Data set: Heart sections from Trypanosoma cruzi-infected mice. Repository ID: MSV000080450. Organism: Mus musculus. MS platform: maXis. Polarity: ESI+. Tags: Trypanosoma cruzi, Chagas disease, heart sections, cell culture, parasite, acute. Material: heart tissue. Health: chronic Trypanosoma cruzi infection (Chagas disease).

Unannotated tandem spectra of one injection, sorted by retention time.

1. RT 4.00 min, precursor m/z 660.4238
81.0727; I=200 / 86.0993; I=2585 / 98.9881; I=331 / 125.0020; I=2869 / 143.0113; I=305 / 184.0758; I=10000 / 185.0778; I=731 / 660.4262; I=473

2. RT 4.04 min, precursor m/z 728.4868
86.0990; I=2411 / 125.0022; I=1975 / 184.0755; I=10000 / 185.0782; I=587 / 728.4843; I=545

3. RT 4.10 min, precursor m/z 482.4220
81.0728; I=333 / 83.0904; I=218 / 84.0838; I=491 / 85.0308; I=10000 / 86.0336; I=266 / 97.1034; I=218 / 109.1046; I=268 / 125.0035; I=314 / 129.0826; I=365 / 144.1036; I=443 /
184.0755; I=553 / 482.4226; I=4778

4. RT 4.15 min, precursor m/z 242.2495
81.0713; I=711 / 83.0902; I=784 / 84.0827; I=1422 / 113.0213; I=809 / 135.0038; I=1226 / 149.1012; I=515 / 164.1562; I=858 / 168.0641; I=760 / 207.1345; I=637 / 242.2505; I=10000

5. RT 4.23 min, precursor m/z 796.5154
79.0568; I=213 / 86.0990; I=2067 / 87.1029; I=202 / 91.0564; I=262 / 95.0881; I=306 / 104.1089; I=298 / 125.0017; I=1466 / 184.0753; I=10000 / 185.0775; I=666 / 653.5534; I=543

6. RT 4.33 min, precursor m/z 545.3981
78.0384; I=4187 / 85.1037; I=2115 / 86.1003; I=2339 / 88.0262; I=1915 / 102.0400; I=4944 / 132.0506; I=6167 / 149.0774; I=10000 / 184.0759; I=4744 / 261.1278; I=4121 / 267.2739; I=2805 /
338.3100; I=9331 / 415.3368; I=9575 / 416.3385; I=2227 / 527.3856; I=5254

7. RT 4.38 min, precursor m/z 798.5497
86.0993; I=2200 / 125.0023; I=1505 / 184.0754; I=10000 / 185.0790; I=649

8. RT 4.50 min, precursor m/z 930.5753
86.0990; I=1642 / 125.0026; I=1163 / 184.0753; I=10000 / 185.0777; I=718

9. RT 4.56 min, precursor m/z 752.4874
79.0565; I=1189 / 81.0722; I=1244 / 86.0993; I=2454 / 91.0561; I=1210 / 93.0718; I=700 / 95.0511; I=565 / 95.0881; I=860 / 119.0879; I=601 / 125.0022; I=2081 / 131.0882; I=738 /
184.0753; I=10000 / 185.0784; I=896 / 611.4649; I=1366 / 612.4699; I=569

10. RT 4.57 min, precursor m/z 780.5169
81.0730; I=327 / 86.0991; I=2289 / 91.0564; I=276 / 93.0725; I=328 / 95.0879; I=312 / 105.0725; I=322 / 119.0881; I=230 / 125.0019; I=1780 / 184.0754; I=10000 / 185.0784; I=884 /
186.0819; I=270 / 621.4882; I=330

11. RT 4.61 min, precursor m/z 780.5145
79.0566; I=268 / 81.0726; I=370 / 86.0989; I=2612 / 87.1032; I=249 / 91.0568; I=203 / 95.0878; I=233 / 104.1099; I=231 / 125.0020; I=1671 / 184.0754; I=10000 / 185.0777; I=1062 /
186.0805; I=441 / 621.4889; I=336

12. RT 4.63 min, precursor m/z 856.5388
86.0990; I=1968 / 104.1096; I=208 / 125.0022; I=1569 / 184.0750; I=10000 / 185.0782; I=506

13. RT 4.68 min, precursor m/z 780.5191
79.0571; I=493 / 81.0730; I=333 / 86.0991; I=2532 / 87.1026; I=229 / 91.0573; I=374 / 93.0739; I=275 / 95.0886; I=300 / 104.1093; I=233 / 107.0886; I=238 / 125.0023; I=1866 /
184.0755; I=10000 / 185.0795; I=825 / 186.0822; I=278 / 621.4912; I=287

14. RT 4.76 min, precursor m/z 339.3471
79.0587; I=1906 / 81.0721; I=4258 / 83.0885; I=10000 / 93.0735; I=1939 / 95.0875; I=6955 / 97.0678; I=2582 / 100.0780; I=2020 / 109.1058; I=2536 / 111.0848; I=2055 / 114.0941; I=2697 /
121.1031; I=2582 / 135.1189; I=3180 / 321.3173; I=2882 / 339.3478; I=5418

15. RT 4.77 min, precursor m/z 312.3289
83.0876; I=636 / 88.0774; I=779 / 92.0504; I=572 / 107.0648; I=525 / 108.0485; I=1447 / 109.0509; I=699 / 111.0187; I=715 / 113.0732; I=636 / 143.0702; I=477 / 159.1649; I=636 /
184.0897; I=493 / 255.2393; I=556 / 276.2088; I=572 / 312.3290; I=10000

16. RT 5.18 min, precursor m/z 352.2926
79.0582; I=1283 / 82.0687; I=3369 / 86.0987; I=10000 / 87.1023; I=1608 / 93.0731; I=989 / 95.0767; I=1252 / 98.9859; I=2612 / 104.1071; I=1313 / 110.0995; I=1036 / 125.0013; I=8887 /
143.0126; I=1066 / 184.0760; I=8345 / 264.2699; I=3230 / 265.2764; I=927

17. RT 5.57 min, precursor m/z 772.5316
79.0570; I=1184 / 81.0724; I=1752 / 86.0996; I=1982 / 91.0567; I=1482 / 93.0731; I=1015 / 95.0893; I=1136 / 105.0744; I=855 / 119.0883; I=656 / 125.0013; I=1749 / 131.0869; I=619 /
184.0754; I=10000 / 185.0797; I=560 / 385.2740; I=2078 / 386.2774; I=709

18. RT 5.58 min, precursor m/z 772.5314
79.0573; I=1309 / 81.0718; I=1141 / 86.0986; I=1680 / 91.0554; I=1285 / 93.0732; I=1351 / 95.0887; I=713 / 105.0723; I=607 / 107.0884; I=647 / 117.0716; I=776 / 119.0878; I=736 /
125.0021; I=923 / 133.1042; I=486 / 184.0764; I=10000 / 385.2758; I=2013

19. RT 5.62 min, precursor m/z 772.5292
79.0572; I=848 / 81.0721; I=963 / 86.0990; I=2539 / 91.0570; I=714 / 93.0717; I=762 / 95.0892; I=558 / 98.9869; I=402 / 105.0729; I=1202 / 119.0868; I=471 / 125.0014; I=1991 /
184.0753; I=10000 / 385.2750; I=1240 / 386.2783; I=464 / 770.5687; I=502

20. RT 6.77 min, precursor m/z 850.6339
86.0990; I=1763 / 125.0012; I=1242 / 184.0759; I=10000 / 185.0794; I=804 / 850.6385; I=311

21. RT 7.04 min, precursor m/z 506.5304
83.0883; I=3162 / 85.1045; I=1108 / 95.0881; I=1256 / 97.1043; I=931 / 102.0932; I=989 / 123.1200; I=872 / 128.1097; I=694 / 239.2384; I=798 / 256.2645; I=4004 / 257.2756; I=901 /
266.2814; I=1063 / 268.3020; I=7886 / 269.3051; I=1093 / 506.5357; I=10000

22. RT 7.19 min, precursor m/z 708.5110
184.0761; I=3088 / 251.0497; I=3005 / 327.0794; I=6851 / 383.1398; I=6934 / 384.1404; I=2091 / 439.2045; I=6611 / 440.2012; I=2739 / 495.2657; I=10000 / 496.2693; I=2668 / 551.3288; I=5239 /
607.3938; I=3389 / 608.3973; I=1671 / 663.4590; I=1971 / 708.5099; I=1503

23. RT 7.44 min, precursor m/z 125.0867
83.0484; I=4460 / 83.0635; I=10000

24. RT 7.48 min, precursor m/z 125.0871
83.0635; I=7030 / 107.0612; I=4462 / 123.0936; I=2298 / 125.0904; I=10000

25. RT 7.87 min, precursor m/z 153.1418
98.0336; I=931 / 109.0526; I=871 / 109.0736; I=511 / 110.0758; I=961 / 125.1094; I=1201 / 136.0366; I=991 / 138.1069; I=1171 / 153.1426; I=10000

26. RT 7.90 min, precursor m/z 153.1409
84.0697; I=722 / 84.0826; I=1055 / 96.0836; I=1630 / 98.0847; I=352 / 111.0959; I=463 / 122.0625; I=630 / 153.1413; I=10000

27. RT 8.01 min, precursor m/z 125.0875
83.0626; I=10000 / 106.0692; I=1914 / 107.0620; I=4184

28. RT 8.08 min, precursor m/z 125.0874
83.0634; I=6799 / 84.0472; I=3400 / 107.0649; I=2040 / 109.0677; I=3468 / 125.0857; I=10000

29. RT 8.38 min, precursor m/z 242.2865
83.0311; I=1180 / 83.0611; I=1111 / 95.0089; I=382 / 115.9626; I=1389 / 129.0340; I=660 / 132.0293; I=1042 / 143.0795; I=1320 / 168.0623; I=1632 / 170.0791; I=868 / 176.1222; I=1320 /
209.0901; I=1250 / 242.2871; I=10000

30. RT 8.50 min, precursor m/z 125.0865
83.0611; I=5050 / 84.0515; I=1395 / 125.0884; I=10000

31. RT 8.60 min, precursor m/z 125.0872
79.0576; I=1122 / 83.0646; I=6346 / 84.0601; I=2212 / 85.0531; I=929 / 107.0674; I=833 / 125.0872; I=10000

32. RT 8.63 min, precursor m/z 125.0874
79.0528; I=1902 / 83.0623; I=10000 / 84.0564; I=2877 / 107.0632; I=1951 / 125.0897; I=3658

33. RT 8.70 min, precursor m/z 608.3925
81.0715; I=238 / 86.0989; I=4780 / 87.1025; I=382 / 98.9865; I=241 / 104.1109; I=440 / 125.0024; I=3091 / 143.0127; I=330 / 184.0755; I=10000 / 185.0785; I=509 / 605.3790; I=219 /
606.3629; I=343 / 608.3949; I=1049

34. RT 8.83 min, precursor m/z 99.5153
88.0116; I=3018 / 92.9531; I=1164 / 97.0119; I=10000 / 97.0540; I=436

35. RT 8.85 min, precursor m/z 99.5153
74.9401; I=2639 / 83.0863; I=2240 / 88.0070; I=9121 / 88.1009; I=3840 / 92.9492; I=2881 / 95.0092; I=2720 / 97.0102; I=10000

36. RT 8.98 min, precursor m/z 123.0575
74.9414; I=1115 / 78.0389; I=2032 / 80.0529; I=9937 / 80.9307; I=1016 / 84.0397; I=1049 / 84.0578; I=688 / 96.0471; I=3018 / 103.9522; I=1049 / 107.0641; I=1377 / 119.9631; I=853 /
123.0579; I=10000

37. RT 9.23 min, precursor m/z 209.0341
83.0511; I=855 / 84.9623; I=10000 / 102.9741; I=4482 / 117.0350; I=855 / 120.9838; I=4585 / 134.0791; I=803 / 149.0230; I=1166 / 149.9474; I=881 / 150.0685; I=855 / 151.0717; I=777 /
154.9385; I=777 / 159.0367; I=751 / 174.9840; I=881 / 203.0621; I=803

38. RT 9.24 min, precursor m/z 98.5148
86.0097; I=1544 / 87.0060; I=2114 / 88.9575; I=1951 / 93.0128; I=1830 / 96.0119; I=10000 / 97.0126; I=1626

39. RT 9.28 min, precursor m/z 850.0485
86.0634; I=1238 / 129.1054; I=671 / 175.9874; I=805 / 184.0793; I=712 / 245.9392; I=692 / 247.9334; I=887 / 299.9283; I=1156 / 429.9583; I=784 / 543.9575; I=836 / 675.9857; I=1032 /
808.0039; I=10000 / 808.9886; I=1238 / 809.0366; I=846 / 850.0590; I=671

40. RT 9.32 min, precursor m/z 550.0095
74.9359; I=6309 / 84.9607; I=3240 / 90.9499; I=5625 / 115.9643; I=4885 / 133.9737; I=10000 / 151.9837; I=5967 / 229.9232; I=4602 / 245.9386; I=5684 / 246.9254; I=6763 / 319.9301; I=3523 /
321.9335; I=4546 / 342.9244; I=3240 / 454.9445; I=4490 / 526.9976; I=3921

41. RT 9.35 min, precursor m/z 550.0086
90.9535; I=2318 / 110.9577; I=3047 / 115.9635; I=10000 / 117.9611; I=2103 / 133.9734; I=6309 / 151.9809; I=5708 / 167.0302; I=2017 / 202.9579; I=3906 / 224.9608; I=1888 / 247.9417; I=3992 /
265.9498; I=4763 / 271.8620; I=2318 / 375.7128; I=1888 / 453.9552; I=2274

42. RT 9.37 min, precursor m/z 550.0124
74.9388; I=1294 / 108.9604; I=3508 / 110.9601; I=1219 / 115.9641; I=4004 / 133.9738; I=10000 / 151.9819; I=1443 / 246.9201; I=1542 / 247.9351; I=1915 / 248.9164; I=1517 / 250.9248; I=1666 /
265.9495; I=1343 / 430.9711; I=1393 / 480.4836; I=1443 / 526.9981; I=1318

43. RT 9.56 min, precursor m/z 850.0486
155.9809; I=711 / 182.9673; I=795 / 210.9303; I=600 / 245.9362; I=2607 / 263.9462; I=711 / 286.0175; I=670 / 299.9290; I=614 / 319.9352; I=781 / 359.9470; I=614 / 407.9710; I=823 /
675.9801; I=2581 / 808.0026; I=10000 / 809.0035; I=1771 / 850.0574; I=865

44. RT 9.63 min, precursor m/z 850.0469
175.9946; I=477 / 182.9709; I=657 / 245.9418; I=665 / 246.9311; I=587 / 266.9319; I=822 / 299.9364; I=735 / 319.9394; I=1166 / 563.9669; I=782 / 583.9706; I=501 / 655.9800; I=1025 /
675.9785; I=720 / 808.0026; I=10000 / 808.9997; I=2316 / 850.0455; I=595

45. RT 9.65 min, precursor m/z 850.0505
81.9556; I=451 / 95.0119; I=442 / 235.9778; I=388 / 236.9588; I=442 / 245.9409; I=649 / 254.9726; I=406 / 299.9098; I=415 / 317.9342; I=541 / 359.9581; I=487 / 543.9604; I=613 /
675.9853; I=2101 / 693.9816; I=884 / 807.9977; I=10000 / 809.0071; I=1669

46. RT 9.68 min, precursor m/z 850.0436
92.0303; I=603 / 175.9852; I=870 / 245.9393; I=1517 / 247.9327; I=843 / 248.9174; I=878 / 319.9350; I=816 / 543.9611; I=790 / 563.9708; I=594 / 583.9706; I=754 / 635.9861; I=594 /
675.9811; I=1366 / 676.9899; I=648 / 807.9985; I=10000 / 808.9991; I=745

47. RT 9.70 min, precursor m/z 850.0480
108.0280; I=668 / 245.9354; I=2208 / 248.9119; I=702 / 280.9710; I=578 / 299.9289; I=929 / 319.9278; I=668 / 451.9597; I=736 / 523.9386; I=691 / 563.9716; I=679 / 675.9654; I=1064 /
676.9882; I=668 / 693.9970; I=668 / 808.0013; I=10000 / 808.9943; I=2311

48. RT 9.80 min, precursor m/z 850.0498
175.9895; I=623 / 243.9475; I=1103 / 245.9387; I=1486 / 247.9323; I=632 / 248.9236; I=463 / 254.9771; I=739 / 266.9286; I=498 / 317.9328; I=543 / 431.9474; I=934 / 432.9263; I=463 /
451.9445; I=543 / 655.9630; I=587 / 807.9989; I=10000 / 809.0153; I=1121

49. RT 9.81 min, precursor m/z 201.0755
89.9432; I=4871 / 90.9507; I=10000 / 100.9463; I=2112 / 106.0223; I=2500 / 107.9516; I=4224 / 108.9614; I=2198 / 114.9742; I=3879 / 125.9645; I=6162 / 128.9518; I=8145 / 133.9750; I=2112 /
149.9855; I=2328 / 153.9578; I=5688 / 155.9763; I=1897 / 197.0525; I=1768

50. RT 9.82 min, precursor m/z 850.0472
245.9409; I=1278 / 248.9164; I=472 / 263.9466; I=604 / 348.9733; I=565 / 357.9508; I=380 / 431.9420; I=558 / 543.9555; I=472 / 563.9690; I=759 / 635.9670; I=434 / 675.9945; I=1324 /
693.9604; I=542 / 807.9985; I=10000 / 809.0033; I=1146 / 850.0378; I=689

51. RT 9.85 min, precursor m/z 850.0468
175.9911; I=1103 / 212.9132; I=707 / 245.9345; I=2581 / 264.9333; I=589 / 319.9342; I=621 / 431.9432; I=589 / 543.9568; I=814 / 563.9619; I=2087 / 675.9819; I=2249 / 676.9817; I=782 /
695.9644; I=717 / 808.0009; I=10000 / 808.9908; I=1885 / 850.0436; I=1049

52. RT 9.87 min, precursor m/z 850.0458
95.0146; I=407 / 175.9879; I=627 / 245.9414; I=1755 / 266.9300; I=494 / 299.9335; I=682 / 319.9375; I=651 / 431.9536; I=470 / 451.9469; I=1019 / 543.9641; I=384 / 675.9755; I=1920 /
695.9790; I=651 / 808.0032; I=10000 / 808.9979; I=1309 / 850.0398; I=423

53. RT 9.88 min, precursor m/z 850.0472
151.0011; I=741 / 185.9477; I=892 / 212.9201; I=955 / 245.9359; I=2111 / 247.9348; I=1080 / 250.9135; I=729 / 254.9777; I=1118 / 266.9241; I=892 / 359.9661; I=829 / 436.9430; I=1017 /
543.9608; I=792 / 675.9871; I=1646 / 808.0004; I=10000 / 809.0048; I=2939

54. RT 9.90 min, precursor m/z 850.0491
212.9184; I=961 / 245.9373; I=1675 / 246.9202; I=870 / 248.9166; I=779 / 266.9325; I=753 / 297.9371; I=883 / 317.9366; I=740 / 319.9352; I=728 / 561.9905; I=740 / 675.9962; I=1143 /
693.9955; I=714 / 808.0048; I=10000 / 809.0035; I=1428 / 850.0525; I=922

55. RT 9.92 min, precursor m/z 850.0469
230.9247; I=461 / 245.9379; I=1155 / 266.9232; I=658 / 299.9244; I=592 / 315.9402; I=468 / 319.9354; I=695 / 320.9130; I=519 / 337.9494; I=453 / 359.9501; I=753 / 451.9488; I=665 /
675.9845; I=1031 / 807.9985; I=10000 / 809.0070; I=1309 / 850.0396; I=1155

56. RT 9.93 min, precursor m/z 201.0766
79.0561; I=2483 / 90.9501; I=10000 / 107.9573; I=3379 / 108.9603; I=5518 / 114.9751; I=3828 / 124.9639; I=2379 / 125.9643; I=4275 / 128.9504; I=3208 / 131.9795; I=2207 / 135.9492; I=3379 /
139.0183; I=1621 / 146.9622; I=2241 / 153.9588; I=3655 / 176.9740; I=1827

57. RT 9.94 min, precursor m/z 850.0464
175.9891; I=1039 / 185.9540; I=751 / 234.9681; I=989 / 245.9426; I=2390 / 246.9195; I=1064 / 299.9253; I=1515 / 317.9409; I=1702 / 319.9306; I=726 / 451.9539; I=826 / 469.9584; I=876 /
563.9702; I=926 / 675.9757; I=1652 / 808.0020; I=10000 / 809.0089; I=889

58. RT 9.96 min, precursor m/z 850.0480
218.9629; I=494 / 232.9233; I=665 / 255.9218; I=520 / 266.9288; I=904 / 299.9288; I=1440 / 320.9207; I=546 / 431.9477; I=912 / 543.9644; I=640 / 563.9617; I=588 / 655.9781; I=750 /
675.9866; I=1748 / 694.0138; I=622 / 808.0026; I=10000 / 808.9981; I=980

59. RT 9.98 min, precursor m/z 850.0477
92.0326; I=901 / 175.9948; I=1598 / 194.0014; I=874 / 243.9437; I=997 / 245.9372; I=2690 / 248.9266; I=956 / 317.9344; I=942 / 319.9368; I=847 / 431.9503; I=1598 / 543.9451; I=1052 /
675.9805; I=1516 / 808.0031; I=10000 / 809.0023; I=2186 / 850.0576; I=1025

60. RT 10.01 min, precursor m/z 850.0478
175.9892; I=653 / 245.9394; I=2109 / 299.9240; I=428 / 357.9477; I=578 / 471.9823; I=476 / 543.9617; I=558 / 563.9661; I=558 / 655.9691; I=469 / 675.9677; I=585 / 675.9984; I=585 /
807.9978; I=10000 / 809.0096; I=1973 / 809.9997; I=694 / 850.0479; I=973
